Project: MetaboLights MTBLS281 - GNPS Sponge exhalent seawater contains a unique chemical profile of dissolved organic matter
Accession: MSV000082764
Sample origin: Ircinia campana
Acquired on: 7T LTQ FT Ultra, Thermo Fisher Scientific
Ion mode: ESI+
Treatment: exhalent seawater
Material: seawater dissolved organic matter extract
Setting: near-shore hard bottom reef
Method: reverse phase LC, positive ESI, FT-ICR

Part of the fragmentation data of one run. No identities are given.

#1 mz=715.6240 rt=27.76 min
697.1594:100
698.2100:30
687.2117:24
679.1921:23
668.9404:23
672.3608:21
657.1656:16
349.2834:16
441.3071:13
671.3004:13
439.1816:13
311.9737:12
494.3859:11
503.5684:11

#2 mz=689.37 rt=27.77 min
671.2592:100
670.2787:49
645.2655:36
561.3576:18
589.8304:16
644.2139:13
652.5276:13
351.2608:13
393.1385:12
647.5106:12
391.2038:10
653.2899:9
617.0384:9
405.0277:9

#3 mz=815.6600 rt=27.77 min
757.3903:100
797.5950:50
771.3227:44
687.3176:43
773.2269:42
734.6414:25
603.5829:23
799.1089:18
465.2447:18
515.2021:17
775.4501:16
696.7137:16
567.5084:14
561.0957:14

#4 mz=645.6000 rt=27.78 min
627.1942:100
628.0502:26
602.3196:18
563.1804:16
571.4206:14
599.0611:13
367.4263:12
609.1765:12
565.1897:10
515.4554:10
601.4075:10
333.1486:9
603.3602:9
458.1389:9

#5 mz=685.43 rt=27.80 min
667.2094:100
666.4289:65
641.3627:48
639.4655:44
668.2188:29
620.6152:28
369.2878:20
525.4391:19
557.6045:18
455.1184:17
526.2000:17
657.3528:16
415.3363:14
339.3970:14

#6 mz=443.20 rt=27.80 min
425.1133:100
363.3254:68
424.1392:51
426.1852:41
399.1182:38
323.2259:20
398.2448:15
384.2240:14
397.1668:13
415.3033:13
371.1783:12
400.2782:11
407.2519:11
356.2615:10

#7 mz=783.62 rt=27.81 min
765.2584:100
747.0717:55
655.1221:51
737.6559:33
739.3834:31
453.3570:22
637.1344:22
468.1862:21
639.2570:20
723.1251:18
451.5453:17
433.3338:17
445.6654:17
327.3305:16

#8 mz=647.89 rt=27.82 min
629.3116:100
630.2154:81
299.1436:26
612.3282:26
503.1375:26
381.1722:23
519.5021:22
604.5461:20
409.1023:19
603.1278:19
329.2708:18
619.0294:18
524.0378:17
495.2902:17

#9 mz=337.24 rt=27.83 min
319.1019:100
320.1385:48
293.0383:24
291.1971:22
295.0793:21
309.1237:18
292.0717:15
278.1676:14
294.2153:13
310.1554:11
301.0614:11
305.2239:9
277.1118:9
279.1110:9

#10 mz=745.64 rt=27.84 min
727.2860:100
617.2621:28
685.3915:26
701.1161:23
463.3652:21
699.0284:14
519.5230:11
488.0262:10
257.1212:9
708.9645:9
553.4867:8
614.2206:8
551.5245:8
437.0641:8

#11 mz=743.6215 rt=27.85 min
725.4114:100
615.3969:40
724.8953:38
727.4908:25
700.2397:16
707.3878:16
571.6097:15
697.3937:15
708.0496:15
699.3066:14
401.1527:14
653.1840:13
726.6404:13
533.3723:12

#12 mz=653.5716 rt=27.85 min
383.2026:100
636.2360:95
635.2390:91
369.2040:40
525.2288:39
609.3284:39
581.2657:30
523.1878:25
439.1626:25
351.1549:23
215.1079:22
610.2917:20
625.1980:19
621.3707:19

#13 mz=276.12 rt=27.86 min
258.0787:100
230.1364:30
248.0898:23
258.9948:21
216.0600:19
232.1278:15
234.1797:14
217.1163:13
257.1041:11
218.1319:10
203.0461:10
202.2199:9
240.0023:8
244.0824:7

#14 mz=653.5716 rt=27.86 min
653.5627:100
636.3629:27
383.4179:19
595.1548:11
384.3147:11
626.4161:9
618.6021:9
370.2141:9
637.2624:8
611.0004:8
401.2249:8
402.0732:7
527.2825:6
596.2879:6

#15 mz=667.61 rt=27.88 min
649.1802:100
650.2799:41
623.3516:24
621.1306:20
605.2622:19
375.0525:16
608.2045:15
501.9104:14
539.1465:14
631.2418:14
530.1999:14
637.7078:13
569.6214:12
375.6989:12

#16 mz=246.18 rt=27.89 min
228.1567:100
218.0740:38
204.0947:28
229.1875:28
215.0756:25
200.0911:23
205.1007:19
187.0464:16
202.1285:14
190.0025:14
201.0629:13
219.0934:11
186.0459:11
202.9747:11

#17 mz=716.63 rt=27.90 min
699.2038:100
575.5604:56
698.3305:49
588.4199:41
680.4044:41
673.1691:34
688.3567:33
550.9219:32
658.3076:25
485.8566:23
672.3101:23
552.0859:23
675.2681:21
660.5335:21

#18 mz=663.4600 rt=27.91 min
607.2312:100
551.2323:36
663.4624:15
645.2817:10
495.2584:5
627.2711:4
646.4785:4
620.4054:3
644.7497:3
619.4504:3
618.7910:2
535.2375:2
625.2034:2

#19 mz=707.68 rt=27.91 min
689.1329:100
690.3260:54
663.3948:43
579.3254:32
587.6130:22
671.2700:19
660.9855:17
644.3018:16
604.4360:16
672.1060:14
664.2700:13
664.9998:13
359.2624:12
628.6245:11

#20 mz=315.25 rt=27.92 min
241.0165:100
297.0808:52
286.9868:19
298.1657:16
184.9460:16
270.1749:13
271.0946:13
259.1610:12
255.1241:9
269.1081:9
272.0742:8
257.0876:8
288.1255:7
256.1134:5

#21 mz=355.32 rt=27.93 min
313.2262:100
314.1499:61
331.0678:24
332.0332:16
295.2025:8
337.1163:6
296.2343:6
338.0566:3
128.9019:3

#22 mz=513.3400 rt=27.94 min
495.2163:100
469.3279:55
441.2378:26
451.1533:23
468.0535:22
486.2828:19
495.9480:18
455.2867:18
496.4523:18
467.2584:16
453.3549:14
503.6954:14
482.0528:13
494.5005:12

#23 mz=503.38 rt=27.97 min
485.2230:100
487.2065:91
486.1129:70
459.1666:47
475.1347:27
444.0179:22
457.2254:20
435.1372:17
192.8848:16
467.0594:15
444.9895:13
462.1877:12
207.0800:12
343.1787:11

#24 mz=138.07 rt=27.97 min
95.9901:100
109.9543:66
110.9123:56
68.9805:35
120.8828:33
94.9480:28
55.9459:16
122.9737:12
72.0120:11
108.9522:9
123.8681:8
81.9894:8
82.9486:6
80.8676:5

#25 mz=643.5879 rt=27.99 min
625.2403:100
626.0542:71
599.1195:61
515.3910:52
599.9590:51
607.5302:25
614.6837:25
481.0882:23
586.8831:22
575.2858:20
615.2643:18
626.6209:17
571.2971:15
475.1296:13

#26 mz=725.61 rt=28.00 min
431.0740:100
707.4764:25
597.2237:19
666.5389:15
465.1965:12
449.0259:12
443.3655:12
682.4050:11
379.2420:10
383.2949:10
417.2927:8
396.1112:8
461.0665:7
653.2469:7

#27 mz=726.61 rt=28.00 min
431.1092:100
432.1776:86
708.2485:72
473.1805:40
599.3129:38
698.3948:36
683.3857:28
684.2217:24
418.1195:23
691.3687:23
304.0929:22
709.2191:21
667.0767:20
657.9440:19

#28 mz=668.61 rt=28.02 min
650.0331:100
651.2529:63
625.2607:40
609.3952:28
650.6459:21
624.4298:20
623.3250:20
541.4455:19
399.3783:18
606.3290:18
308.1964:17
334.3080:17
442.1167:17
558.4084:17

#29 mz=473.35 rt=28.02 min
431.2706:100
413.2459:85
455.1395:36
456.2007:16
429.1681:15
430.2766:13
454.0172:6
411.2777:6
445.2184:6
345.2137:6
415.1279:5
412.2628:5
446.2652:5
427.2859:5

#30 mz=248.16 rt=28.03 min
230.1193:100
231.1011:26
206.1803:19
220.0821:19
202.0178:17
188.0404:15
189.0341:14
204.0888:14
203.1800:12
205.1431:11
162.1316:10
176.1665:10
207.1852:9
192.1171:9

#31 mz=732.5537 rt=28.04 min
714.2016:100
476.3224:51
293.1685:40
672.2922:33
390.2585:32
689.0499:28
700.2066:25
604.3561:25
415.4097:24
644.7875:23
693.9819:18
330.1171:17
682.2377:17
379.7719:16

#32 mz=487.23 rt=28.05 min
367.2785:100
469.1109:71
368.3912:29
443.2508:27
407.2761:25
470.1517:24
468.2773:23
427.1239:16
444.2763:12
408.2664:11
459.1688:11
441.1572:10
455.0157:9
451.2960:8

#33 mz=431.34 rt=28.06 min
413.2711:100
414.1526:23
387.1428:10
388.2524:9
372.2702:9
386.1866:8
371.2147:7
385.1843:7
360.1750:7
403.1150:7
395.1152:7
389.1267:6
369.2080:5
404.1999:5

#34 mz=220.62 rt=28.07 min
203.0542:100
202.0975:84
204.1238:41
178.0944:38
179.0786:31
177.0981:29
193.1108:23
192.0571:21
176.0195:20
162.0178:17
175.0911:17
159.9989:16
205.1286:15
174.0763:15

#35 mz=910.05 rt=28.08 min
863.6657:100
891.2747:96
781.3829:75
629.2374:69
487.4588:56
892.1618:50
368.1310:44
874.1011:41
749.2850:37
475.3113:35
341.9998:34
593.7231:32
847.2543:32
493.5601:32

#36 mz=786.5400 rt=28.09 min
663.3463:100
768.3884:51
744.3869:35
658.4174:34
684.2427:27
739.9049:18
463.1168:17
692.3561:17
490.6666:15
736.4861:14
751.4711:13
424.2618:13
426.2964:13
537.3891:12

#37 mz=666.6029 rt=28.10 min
648.3163:100
649.1607:73
602.1841:50
623.3051:47
553.8909:27
339.3103:26
538.3057:25
621.7015:24
609.4128:23
622.4675:23
638.3596:22
308.1978:22
553.2935:22
610.5009:20

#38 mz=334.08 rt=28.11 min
316.1753:100
315.1578:40
288.0212:28
306.1838:26
317.1584:16
305.1968:15
274.1393:13
289.1322:13
290.1363:13
276.0621:12
292.1299:12
272.1726:12
273.2687:10
291.1359:9

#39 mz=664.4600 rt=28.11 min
608.1842:100
552.1931:34
607.2579:27
551.0799:10
646.7847:6
519.2845:3
576.0640:3
620.0173:3
647.7012:3
493.1472:2
572.2843:2

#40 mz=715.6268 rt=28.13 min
587.3292:100
697.2078:42
588.3491:35
671.2465:31
385.1632:28
698.3973:19
368.9873:16
629.2601:14
657.5792:13
526.3842:13
635.4344:12
476.4729:11
653.9119:11
666.9733:11

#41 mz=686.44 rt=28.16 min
668.4214:100
559.3219:59
667.3823:59
649.2624:35
642.1140:33
361.9334:29
549.7183:29
371.2054:27
650.2705:26
659.3098:24
439.1135:18
626.5909:18
422.0703:17
640.1389:16

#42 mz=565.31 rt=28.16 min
385.2924:100
465.1328:96
547.1835:48
546.3276:14
521.3505:8
536.2184:6
507.3757:6
518.9568:6
548.3464:6
464.2722:6
537.4594:5
374.1332:4
504.1689:4
522.2419:4

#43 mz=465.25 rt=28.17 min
385.2798:100
447.1805:54
448.2458:29
446.2535:18
421.1493:16
422.2562:13
420.2581:12
437.1017:12
397.1403:11
418.9541:8
433.3242:7
406.0526:7
306.9327:7
419.4576:7

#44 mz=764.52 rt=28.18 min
746.0658:100
728.5665:54
332.0093:42
720.2404:37
619.4044:30
721.5675:28
637.3586:27
746.7075:23
431.3221:23
372.9928:22
274.1335:21
696.9571:21
565.2225:21
503.2193:20

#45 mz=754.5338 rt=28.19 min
695.3510:100
571.4908:20
736.1843:14
709.4684:6
626.6604:6
439.2557:4
737.4592:4
716.7499:3
521.2402:3
488.0642:3
674.1406:3
378.1531:3
686.4879:3
626.1053:3

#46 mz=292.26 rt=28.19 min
219.0959:100
274.1304:64
275.0592:25
246.2321:12
248.1389:12
264.1764:11
247.1322:10
233.0074:9
265.1263:8
232.1217:8
249.0811:7
234.0505:7
256.1374:6
230.1874:5

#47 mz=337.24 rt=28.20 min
319.1782:100
320.0618:28
309.1918:24
292.1257:16
294.1533:16
310.1304:13
291.2213:12
295.1484:11
296.2457:11
301.1577:8
280.2364:8
293.0527:8
307.1431:7
278.1424:6

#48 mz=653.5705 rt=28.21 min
383.2767:100
635.2331:91
369.1438:45
389.2116:41
636.3023:41
617.0952:35
341.1162:28
493.2940:23
373.2038:23
333.1525:21
331.3156:21
609.1641:19
550.4528:18
401.3017:18

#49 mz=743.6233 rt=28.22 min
725.4618:100
615.0533:24
697.0078:18
726.1850:16
407.1719:12
699.0989:12
724.8472:10
435.1743:8
489.6805:7
681.2776:7
661.3388:6
657.3161:6
685.3029:6
339.2737:6

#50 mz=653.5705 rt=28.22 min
636.2678:100
637.1528:68
339.3052:60
383.2258:54
527.4055:40
618.0925:34
384.3397:32
323.1721:30
370.1421:30
592.4269:30
334.9763:28
371.2894:26
351.1290:25
610.2813:25

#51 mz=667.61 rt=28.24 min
649.3225:100
621.2141:38
608.1630:29
650.1282:28
607.1934:25
650.7672:23
639.4952:19
369.1006:18
622.3799:17
626.6492:16
540.1085:16
421.2676:15
535.2223:15
531.2979:14

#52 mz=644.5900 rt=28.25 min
626.4261:100
627.2702:58
608.3946:34
517.2812:26
625.9033:21
332.3794:18
600.2227:18
516.5168:15
603.3153:15
549.4730:14
599.1963:13
615.8082:13
454.6653:12
481.3057:11

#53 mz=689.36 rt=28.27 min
671.4838:100
653.4448:47
670.3660:40
561.2296:36
339.0239:33
642.6576:33
645.2460:30
670.8743:23
471.6949:21
443.4528:21
607.4715:20
609.3005:20
533.4078:18
359.3202:17

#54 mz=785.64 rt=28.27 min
683.1519:100
657.1570:66
743.3823:61
431.2690:45
727.3609:42
767.1855:34
768.3235:31
639.3741:27
767.6870:27
755.4182:24
449.4030:24
704.1511:21
705.3217:20
335.0826:20

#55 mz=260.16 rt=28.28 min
260.1581:100
242.0827:71
243.0693:32
232.0522:24
201.1085:20
218.0717:20
216.0354:20
215.0519:17
202.0586:16
217.1052:14
200.0723:14
219.0143:14
245.0919:13
214.1066:13

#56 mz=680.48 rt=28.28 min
662.4424:100
661.4789:95
663.1313:84
609.4084:56
620.2563:52
635.3339:46
611.0972:43
644.4783:42
345.2371:40
553.4018:40
549.6351:37
521.4280:37
617.8697:37
636.4157:32

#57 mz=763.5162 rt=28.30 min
745.0851:100
746.3185:37
703.2690:29
745.6292:24
363.4426:24
596.1893:21
347.1789:21
504.5903:20
419.2276:19
695.6578:18
726.9665:17
553.1846:16
416.2743:16
716.9388:15

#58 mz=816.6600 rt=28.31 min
758.3304:100
798.2241:89
780.2742:39
774.3169:31
788.3433:30
798.7569:28
773.1429:28
345.8998:25
670.3129:25
785.1500:23
678.5699:22
447.3438:21
590.2203:19
688.3034:19

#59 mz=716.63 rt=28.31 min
698.2414:100
699.0765:50
679.9133:32
706.8854:31
575.6210:26
672.3456:25
340.9541:22
680.4946:22
626.4300:20
681.2368:19
363.2571:17
598.3501:17
631.5163:17
327.0040:16

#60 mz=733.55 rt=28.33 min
715.1456:100
689.2704:37
697.4131:27
461.0197:21
671.2188:17
356.9741:15
381.4207:13
587.3680:13
417.4485:13
716.0542:12
620.3497:12
399.2693:12
463.5076:9
362.1973:9
